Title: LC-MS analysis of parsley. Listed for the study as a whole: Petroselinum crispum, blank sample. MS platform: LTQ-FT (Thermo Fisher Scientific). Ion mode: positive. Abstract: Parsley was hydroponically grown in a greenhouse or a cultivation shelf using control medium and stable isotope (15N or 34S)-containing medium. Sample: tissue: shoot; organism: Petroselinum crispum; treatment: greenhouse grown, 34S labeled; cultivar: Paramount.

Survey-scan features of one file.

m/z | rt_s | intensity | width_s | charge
613.9012 | 2726 | 4.0e4 | 21 | -
690.6360 | 2726 | 3.6e4 | 18 | -
736.6770 | 2726 | 3.5e4 | 12 | -
1104.9956 | 2726 | 3.0e4 | 12 | -
636.2141 | 2726 | 2.4e4 | 12 | -
437.2179 | 2726 | 2.3e4 | 16 | -
442.0103 | 2726 | 2.2e4 | 18 | -
249.0607 | 2727 | 1.0e5 | 19 | 1
458.1664 | 2727 | 5.6e4 | 22 | 1
724.2308 | 2727 | 5.3e4 | 16 | 1
430.1271 | 2727 | 4.6e4 | 21 | -
480.4497 | 2727 | 3.3e4 | 25 | -
1257.3771 | 2727 | 2.9e4 | 12 | 1
850.0073 | 2727 | 2.5e4 | 27 | -
461.0929 | 2727 | 2.4e4 | 9 | -
430.1177 | 2727 | 2.3e4 | 19 | -
789.2951 | 2727 | 2.1e4 | 9 | -
1237.3139 | 2727 | 2.1e4 | 12 | 1
661.1621 | 2729 | 1.1e5 | 16 | 1
903.3152 | 2729 | 7.5e4 | 14 | 1
739.2670 | 2729 | 6.5e4 | 12 | 1
290.0871 | 2729 | 5.2e4 | 18 | -
377.0871 | 2729 | 4.9e4 | 16 | -
249.0594 | 2729 | 4.1e4 | 16 | -
565.1194 | 2729 | 3.7e4 | 18 | -
532.3339 | 2729 | 3.0e4 | 18 | 1
453.1920 | 2729 | 2.9e4 | 12 | -
471.1295 | 2729 | 2.9e4 | 7 | -
697.1391 | 2729 | 2.9e4 | 12 | -
920.3417 | 2729 | 2.8e4 | 18 | 2
519.1135 | 2729 | 2.1e4 | 9 | -
526.1797 | 2729 | 2.0e4 | 11 | -
289.0918 | 2731 | 1.0e5 | 11 | 1
415.2360 | 2731 | 6.9e4 | 12 | 1
581.5997 | 2731 | 6.6e4 | 19 | -
573.1671 | 2731 | 6.3e4 | 14 | -
480.4553 | 2731 | 4.2e4 | 20 | -
537.1459 | 2731 | 3.8e4 | 12 | -
515.1249 | 2731 | 3.7e4 | 14 | -
488.1549 | 2731 | 3.1e4 | 22 | 1
432.2454 | 2731 | 3.0e4 | 16 | -
803.2103 | 2731 | 2.9e4 | 11 | -
433.2601 | 2731 | 2.8e4 | 18 | -
509.1059 | 2731 | 2.8e4 | 12 | -
535.1087 | 2731 | 2.2e4 | 9 | -
307.0935 | 2731 | 2.1e4 | 16 | -
530.1876 | 2731 | 2.1e4 | 18 | -
487.2754 | 2733 | 8.8e4 | 16 | 1
271.0814 | 2733 | 7.3e4 | 11 | 1
581.5794 | 2733 | 6.2e4 | 14 | -
562.3804 | 2733 | 5.5e4 | 16 | 1
649.9975 | 2733 | 5.3e4 | 11 | -
526.1909 | 2733 | 4.8e4 | 12 | -
613.8859 | 2733 | 4.6e4 | 12 | -
555.2784 | 2733 | 4.5e4 | 14 | -
690.6206 | 2733 | 4.0e4 | 11 | -
395.0978 | 2733 | 3.9e4 | 13 | -
1295.3574 | 2733 | 3.7e4 | 12 | 1
736.6594 | 2733 | 3.5e4 | 16 | -
480.4365 | 2733 | 3.5e4 | 22 | -
538.1406 | 2733 | 3.4e4 | 14 | -
363.0911 | 2733 | 3.2e4 | 15 | -
629.3575 | 2733 | 3.2e4 | 13 | -
1312.3826 | 2733 | 3.1e4 | 14 | 1
849.9839 | 2733 | 3.0e4 | 11 | -
341.1386 | 2733 | 3.0e4 | 11 | -
504.2913 | 2733 | 2.9e4 | 16 | -
1353.3969 | 2733 | 2.8e4 | 11 | 1
595.1880 | 2733 | 2.7e4 | 13 | -
900.2390 | 2733 | 2.5e4 | 16 | 1
523.3480 | 2733 | 2.5e4 | 11 | -
1370.4251 | 2733 | 2.5e4 | 11 | -
519.1350 | 2733 | 2.3e4 | 11 | -
347.1238 | 2733 | 2.3e4 | 7 | -
920.8199 | 2733 | 2.1e4 | 21 | -
631.2094 | 2735 | 5.8e4 | 13 | 1
650.0221 | 2735 | 5.6e4 | 20 | -
690.6473 | 2735 | 4.4e4 | 16 | -
552.5215 | 2735 | 3.9e4 | 15 | -
553.2866 | 2735 | 3.3e4 | 15 | -
861.2505 | 2735 | 3.3e4 | 11 | 1
850.0241 | 2735 | 2.9e4 | 20 | -
577.1771 | 2735 | 2.9e4 | 11 | -
906.3619 | 2735 | 2.8e4 | 14 | -
817.2681 | 2735 | 2.6e4 | 11 | -
534.3228 | 2735 | 2.3e4 | 14 | -
307.0958 | 2735 | 2.3e4 | 9 | -
789.3069 | 2735 | 2.3e4 | 15 | -
488.1874 | 2735 | 2.3e4 | 18 | -
1004.5642 | 2735 | 2.3e4 | 17 | -
848.3193 | 2735 | 2.2e4 | 13 | -
453.1921 | 2735 | 2.1e4 | 7 | -
539.3042 | 2735 | 2.0e4 | 9 | -
617.3212 | 2736 | 5.8e4 | 13 | 1
526.2116 | 2736 | 5.8e4 | 18 | -
433.1133 | 2736 | 5.7e4 | 9 | -
613.9107 | 2736 | 4.7e4 | 20 | -
436.2184 | 2736 | 3.9e4 | 19 | -
736.6888 | 2736 | 3.8e4 | 20 | -
509.1068 | 2736 | 2.8e4 | 9 | -
